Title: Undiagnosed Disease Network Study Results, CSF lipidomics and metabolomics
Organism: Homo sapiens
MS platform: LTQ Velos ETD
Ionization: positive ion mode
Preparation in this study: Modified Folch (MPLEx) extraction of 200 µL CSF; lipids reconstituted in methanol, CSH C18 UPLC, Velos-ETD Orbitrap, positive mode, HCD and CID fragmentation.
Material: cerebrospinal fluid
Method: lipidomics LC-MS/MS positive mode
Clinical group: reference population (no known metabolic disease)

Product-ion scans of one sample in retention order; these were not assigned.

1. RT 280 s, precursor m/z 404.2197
strong (>30%): 386.305 387.238
medium (5-30%): 151.174 169.119 214.250 311.931 341.156 348.169 349.115 369.104

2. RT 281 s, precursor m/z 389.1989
strong (>30%): 332.135 333.136
medium (5-30%): 175.015 277.073 389.200
weak (<5%): 176.019 177.020 232.081 233.084 276.073

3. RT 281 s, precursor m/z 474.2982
strong (>30%): 387.253 439.367 456.389 457.245
medium (5-30%): 341.313 397.232 415.124 418.250 429.081 455.341

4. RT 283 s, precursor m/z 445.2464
strong (>30%): 283.199 315.049 341.053 359.226 370.815 383.196 387.177 389.332 428.414 429.079

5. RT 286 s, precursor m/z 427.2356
strong (>30%): 185.205 269.165 315.320 409.193 410.179
medium (5-30%): 295.216 339.279 367.096 369.196 381.262

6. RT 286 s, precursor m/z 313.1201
strong (>30%): 83.065 257.053
medium (5-30%): 174.983 227.039 295.145
weak (<5%): 231.219 239.072

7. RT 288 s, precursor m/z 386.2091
strong (>30%): 331.068 369.186
medium (5-30%): 350.287 368.130
weak (<5%): 223.004 237.107 251.174 351.170

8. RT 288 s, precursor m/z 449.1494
strong (>30%): 260.993 337.024 393.087 449.150
medium (5-30%): 354.191
weak (<5%): 147.117

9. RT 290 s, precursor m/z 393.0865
strong (>30%): 337.068

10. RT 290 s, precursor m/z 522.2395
strong (>30%): 449.041 505.257 522.236
medium (5-30%): 462.367 463.138 464.149 466.089 469.503 504.344 516.338

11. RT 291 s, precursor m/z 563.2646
strong (>30%): 546.119
medium (5-30%): 488.161 521.123

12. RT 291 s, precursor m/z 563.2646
strong (>30%): 507.110 545.278 546.117
medium (5-30%): 451.276 503.221 505.304 519.300 527.393 544.432 547.169

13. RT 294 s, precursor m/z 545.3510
strong (>30%): 485.150 487.290 489.260 527.167 528.320
medium (5-30%): 387.122 415.161 486.533 488.026 503.318

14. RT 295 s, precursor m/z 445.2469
strong (>30%): 385.171 389.105 427.177 428.289 429.114
medium (5-30%): 313.247 315.048 333.215 387.099 409.118

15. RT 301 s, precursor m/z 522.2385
strong (>30%): 449.119 505.209
medium (5-30%): 466.187 504.357

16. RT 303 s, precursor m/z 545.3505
strong (>30%): 489.201
medium (5-30%): 305.205 339.184 450.177 457.096 471.337 485.269 526.719 528.443 539.414

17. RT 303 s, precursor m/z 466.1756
strong (>30%): 448.409 449.162
medium (5-30%): 104.103 184.052

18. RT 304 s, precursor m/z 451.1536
strong (>30%): 387.183 394.183 395.074 433.135
medium (5-30%): 393.139

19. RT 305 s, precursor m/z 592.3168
strong (>30%): 574.413 575.417
medium (5-30%): 487.314 503.216 532.113 533.162 536.230 556.236 557.140 573.364

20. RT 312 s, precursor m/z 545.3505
strong (>30%): 536.332 536.982
medium (5-30%): 195.093 278.316 300.108 366.351 487.276 489.222 527.650 528.427

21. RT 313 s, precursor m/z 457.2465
strong (>30%): 156.139
medium (5-30%): 157.142 213.008
weak (<5%): 98.096 325.164

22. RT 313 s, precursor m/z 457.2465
strong (>30%): 156.100
medium (5-30%): 157.156 325.220 369.234 383.042 397.185 399.152 401.135 439.314 440.394

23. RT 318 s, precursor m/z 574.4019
strong (>30%): 556.519 557.391 565.306 565.969
medium (5-30%): 184.051 300.021 366.659 507.444 514.378 539.404

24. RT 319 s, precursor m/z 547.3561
strong (>30%): 487.375 529.286 530.339
medium (5-30%): 421.209 488.341 491.200 503.137 538.118 538.968 540.943

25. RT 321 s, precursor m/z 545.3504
strong (>30%): 305.352 419.250 430.771 479.116 487.336 489.387 499.348 527.459 528.483 536.530

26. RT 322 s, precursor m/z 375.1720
strong (>30%): 263.048 319.110 375.173

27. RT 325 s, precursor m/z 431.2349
strong (>30%): 319.110 375.173
medium (5-30%): 263.047

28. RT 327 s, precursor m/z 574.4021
strong (>30%): 539.199 556.431 557.253 565.271 565.936
medium (5-30%): 488.162 497.190 508.028 511.154 555.383

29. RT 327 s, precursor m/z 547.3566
strong (>30%): 487.309 529.383 530.388
medium (5-30%): 431.508 459.396 488.330 503.315 511.376 528.365 538.394

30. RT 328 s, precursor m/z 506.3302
strong (>30%): 376.176 377.179 433.242 489.305
medium (5-30%): 375.173 432.239 488.952
weak (<5%): 97.064 173.952

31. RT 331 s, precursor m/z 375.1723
strong (>30%): 263.048 319.110 375.173

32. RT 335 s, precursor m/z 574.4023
strong (>30%): 539.401 556.454 557.485
medium (5-30%): 211.139 441.242 486.271 487.450 488.397 555.405 565.730

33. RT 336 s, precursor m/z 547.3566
strong (>30%): 487.325 488.326 529.355 530.322
medium (5-30%): 432.328 459.222 491.233 527.867 537.697 538.535

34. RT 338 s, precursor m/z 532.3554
strong (>30%): 375.173 431.235
medium (5-30%): 487.298
weak (<5%): 319.110

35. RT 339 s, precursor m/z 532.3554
strong (>30%): 487.271
medium (5-30%): 431.234

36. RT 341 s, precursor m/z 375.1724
strong (>30%): 263.048 319.110 375.173

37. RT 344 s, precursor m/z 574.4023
strong (>30%): 556.499 557.470
medium (5-30%): 330.373 487.322 488.415 538.383 539.407 555.308
weak (<5%): 524.689 545.394

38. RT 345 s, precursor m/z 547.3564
strong (>30%): 487.243 529.337 530.326 538.207 538.956
medium (5-30%): 475.119 475.852 488.265 489.272
weak (<5%): 431.320

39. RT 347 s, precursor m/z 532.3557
strong (>30%): 375.173 431.235
medium (5-30%): 319.110 487.299

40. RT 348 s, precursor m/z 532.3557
strong (>30%): 487.269
medium (5-30%): 431.229 515.332

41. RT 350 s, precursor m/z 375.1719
strong (>30%): 263.047 319.110 375.173

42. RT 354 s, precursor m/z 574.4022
strong (>30%): 487.328 488.351 556.452
medium (5-30%): 369.271 419.284 452.328 514.177 538.992 557.396 565.520

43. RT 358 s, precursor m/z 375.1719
strong (>30%): 263.047 319.110 375.173

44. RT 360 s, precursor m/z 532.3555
strong (>30%): 375.173 431.235 487.298
medium (5-30%): 532.355
weak (<5%): 319.112

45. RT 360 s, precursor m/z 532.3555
strong (>30%): 487.290
medium (5-30%): 431.186 515.334

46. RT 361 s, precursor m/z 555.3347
strong (>30%): 495.167 537.390 555.341
medium (5-30%): 423.298 425.180 467.266 487.316 488.461 497.355 538.339

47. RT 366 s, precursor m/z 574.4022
strong (>30%): 481.087 481.866 556.435 557.294
medium (5-30%): 507.232 514.278 519.142 521.262 539.237 565.277

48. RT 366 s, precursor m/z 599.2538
strong (>30%): 313.121 543.192 599.255
medium (5-30%): 181.026 283.110 369.184 487.129
weak (<5%): 175.016 227.047 257.058

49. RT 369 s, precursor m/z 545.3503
strong (>30%): 489.166 527.485
medium (5-30%): 311.214 313.156 315.084 469.205 485.253 487.327 510.440 528.465

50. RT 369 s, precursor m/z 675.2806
strong (>30%): 563.156 619.219
medium (5-30%): 333.084 389.147 507.092 562.161 618.224 675.282
weak (<5%): 200.989 506.099

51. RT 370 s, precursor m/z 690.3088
strong (>30%): 672.388 673.314
medium (5-30%): 632.303 655.417 681.938
weak (<5%): 597.514 613.383 630.279 647.392 654.211

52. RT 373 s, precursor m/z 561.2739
strong (>30%): 451.160
medium (5-30%): 505.108
weak (<5%): 331.121

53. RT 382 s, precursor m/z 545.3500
strong (>30%): 184.087 526.383 527.353
medium (5-30%): 185.022 485.277
weak (<5%): 487.307 528.314

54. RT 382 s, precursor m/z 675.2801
strong (>30%): 563.156 619.218 675.282
medium (5-30%): 333.084 389.147 507.092 562.161 618.224
weak (<5%): 561.158

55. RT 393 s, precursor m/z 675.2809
strong (>30%): 563.156 619.219
medium (5-30%): 200.990 333.084 389.147 507.093 562.162 618.225 675.283
weak (<5%): 561.159

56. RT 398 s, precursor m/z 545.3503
strong (>30%): 473.722 485.185 527.376
medium (5-30%): 184.067 345.094 468.165 474.446 486.272 487.321 528.395

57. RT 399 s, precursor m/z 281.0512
strong (>30%): 263.198
medium (5-30%): 123.057 169.178 193.078 205.078 207.135 221.214 223.125 235.115 245.294

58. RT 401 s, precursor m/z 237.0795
strong (>30%): 219.130
medium (5-30%): 104.034 177.115 179.133 181.204 191.224 195.227 201.159 209.133 220.210

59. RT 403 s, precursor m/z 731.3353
strong (>30%): 673.275 713.506 714.551 731.326
medium (5-30%): 601.284 671.351 675.214 712.659
weak (<5%): 173.176 521.334

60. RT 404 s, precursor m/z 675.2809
strong (>30%): 563.156 619.219
medium (5-30%): 200.990 333.084 389.147 507.092 562.162 618.225 675.283
weak (<5%): 561.158

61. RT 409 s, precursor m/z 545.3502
strong (>30%): 473.758 485.201 486.298 487.259 527.308 528.270
medium (5-30%): 345.048 509.110 510.147 526.573

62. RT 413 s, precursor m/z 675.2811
strong (>30%): 563.156 619.219
medium (5-30%): 200.990 333.084 389.147 507.093 562.162 618.225 675.283
weak (<5%): 561.159

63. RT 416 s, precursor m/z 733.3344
strong (>30%): 675.356 715.542
medium (5-30%): 547.360 603.522 657.559 659.337 673.447 674.487 714.690 716.688

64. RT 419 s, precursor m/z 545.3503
strong (>30%): 485.167 487.324 527.309
medium (5-30%): 415.227 457.368 501.377 509.184 510.166 526.357 528.340

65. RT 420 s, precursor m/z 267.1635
strong (>30%): 123.070 169.078 211.019 249.210
medium (5-30%): 179.201 203.168 207.217 209.107 221.255 231.193

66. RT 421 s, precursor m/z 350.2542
strong (>30%): 171.120
medium (5-30%): 115.094 133.105 143.089 218.158 350.254
weak (<5%): 117.073 135.084

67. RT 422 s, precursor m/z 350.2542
strong (>30%): 171.111 218.138
medium (5-30%): 143.057 144.134 332.223 333.208 350.257
weak (<5%): 115.065

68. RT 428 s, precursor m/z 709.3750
strong (>30%): 481.261 649.423 651.361 653.161 691.513 692.475
medium (5-30%): 650.314 673.321 677.485 690.633

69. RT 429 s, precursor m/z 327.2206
strong (>30%): 267.164 285.174
medium (5-30%): 268.167 286.178

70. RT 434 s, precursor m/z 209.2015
strong (>30%): 149.114 167.086 182.167 191.115
medium (5-30%): 100.104 121.103 135.117 139.166 151.100 153.198

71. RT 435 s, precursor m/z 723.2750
strong (>30%): 367.063 437.142
medium (5-30%): 245.094 311.001 381.079 423.126 611.150 667.213 723.275
weak (<5%): 189.032

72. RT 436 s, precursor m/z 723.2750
strong (>30%): 667.216
medium (5-30%): 367.035 423.133 437.137 705.470
weak (<5%): 611.123 706.496

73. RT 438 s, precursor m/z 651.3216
strong (>30%): 219.147 595.270
medium (5-30%): 591.326 592.684 593.364 633.318
weak (<5%): 521.323 563.271 568.981 634.424

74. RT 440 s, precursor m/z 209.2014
strong (>30%): 149.107 167.063 191.113
medium (5-30%): 151.090 153.198 163.183 166.214 173.205 181.185 192.179

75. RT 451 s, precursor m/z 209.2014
strong (>30%): 149.129 167.133 182.157 191.095
medium (5-30%): 139.109 151.179 152.129 163.206 177.150
weak (<5%): 113.076

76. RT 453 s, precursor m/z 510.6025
strong (>30%): 192.078 210.096 492.562
medium (5-30%): 163.110 191.069 193.076 211.070 463.560 493.342
weak (<5%): 209.107

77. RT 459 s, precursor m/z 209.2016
strong (>30%): 149.127 167.143 182.204 191.132
medium (5-30%): 139.125 151.113 152.173 153.161 163.126 192.243

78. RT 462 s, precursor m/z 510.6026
strong (>30%): 163.117 164.123 191.090 192.096 193.102 210.129
medium (5-30%): 133.084 162.111
weak (<5%): 134.091 255.232

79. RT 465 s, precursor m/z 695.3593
strong (>30%): 686.840
weak (<5%): 639.397 656.769 677.476 678.402

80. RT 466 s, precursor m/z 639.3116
strong (>30%): 527.187 583.250
medium (5-30%): 393.087 394.091 395.093 526.185 582.248 639.314
weak (<5%): 337.025 338.029

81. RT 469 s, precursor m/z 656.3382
strong (>30%): 639.384
medium (5-30%): 506.280 600.291
weak (<5%): 477.873 599.317 638.441

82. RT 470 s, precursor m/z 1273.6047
strong (>30%): 581.244
medium (5-30%): 393.087 525.181 637.306
weak (<5%): 337.024 469.080

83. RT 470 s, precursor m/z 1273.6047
strong (>30%): 581.288 637.337
medium (5-30%): 525.218

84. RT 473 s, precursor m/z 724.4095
strong (>30%): 637.337 638.390 666.383 680.093 706.665 707.648
medium (5-30%): 367.391 623.443 650.591 659.300

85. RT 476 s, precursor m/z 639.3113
strong (>30%): 527.187 583.250
medium (5-30%): 337.024 338.028 393.087 394.091 395.092 526.185 582.247 639.314

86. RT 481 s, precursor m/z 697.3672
strong (>30%): 637.360
medium (5-30%): 638.447 659.396 679.255 697.365
weak (<5%): 626.004 639.256 641.355 680.454 689.005

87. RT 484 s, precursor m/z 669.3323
strong (>30%): 313.121 369.184 557.208 613.271 669.334
medium (5-30%): 181.026 245.094 283.110
weak (<5%): 383.199 501.145

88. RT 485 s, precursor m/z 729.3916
strong (>30%): 369.182 370.187 613.266 614.274 615.277 670.336 671.341
medium (5-30%): 557.197 558.212 669.335

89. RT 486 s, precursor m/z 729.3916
strong (>30%): 670.330
medium (5-30%): 669.414 671.301

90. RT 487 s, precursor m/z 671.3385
strong (>30%): 369.184 370.187 371.189 558.211 559.213 614.274 615.276 671.339
medium (5-30%): 181.026 313.121

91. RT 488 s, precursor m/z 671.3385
strong (>30%): 614.433 615.266
medium (5-30%): 370.216 558.253 613.693
weak (<5%): 369.248

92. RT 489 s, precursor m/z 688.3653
strong (>30%): 671.318
weak (<5%): 503.193

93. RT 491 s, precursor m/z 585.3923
strong (>30%): 219.175 220.178 221.181
medium (5-30%): 133.086

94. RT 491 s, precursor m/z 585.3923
strong (>30%): 219.198 220.160 221.163
medium (5-30%): 567.369 568.364
weak (<5%): 371.245 512.216

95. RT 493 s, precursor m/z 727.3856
strong (>30%): 613.270 669.333
medium (5-30%): 168.026 184.010 354.888 369.184 484.878 557.203 655.893 727.388

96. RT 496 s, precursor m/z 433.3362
strong (>30%): 163.117 205.106 206.112 223.139
medium (5-30%): 133.109 162.111 191.112 204.100 372.310 373.316

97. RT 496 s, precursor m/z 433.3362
strong (>30%): 223.155 401.298
medium (5-30%): 205.138 206.132 372.338 373.310 400.361 414.354 415.355

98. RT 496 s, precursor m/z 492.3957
strong (>30%): 433.272
medium (5-30%): 124.999 162.820 206.014 225.849 226.021 234.142 301.309 307.375 319.669

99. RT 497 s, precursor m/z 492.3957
strong (>30%): 432.307 433.334 434.367 447.298 473.439 474.311 475.149 483.076 484.024
medium (5-30%): 407.141

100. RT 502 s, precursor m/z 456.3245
strong (>30%): 371.166 397.134 438.265 439.210
medium (5-30%): 396.300 398.180 399.096 420.422
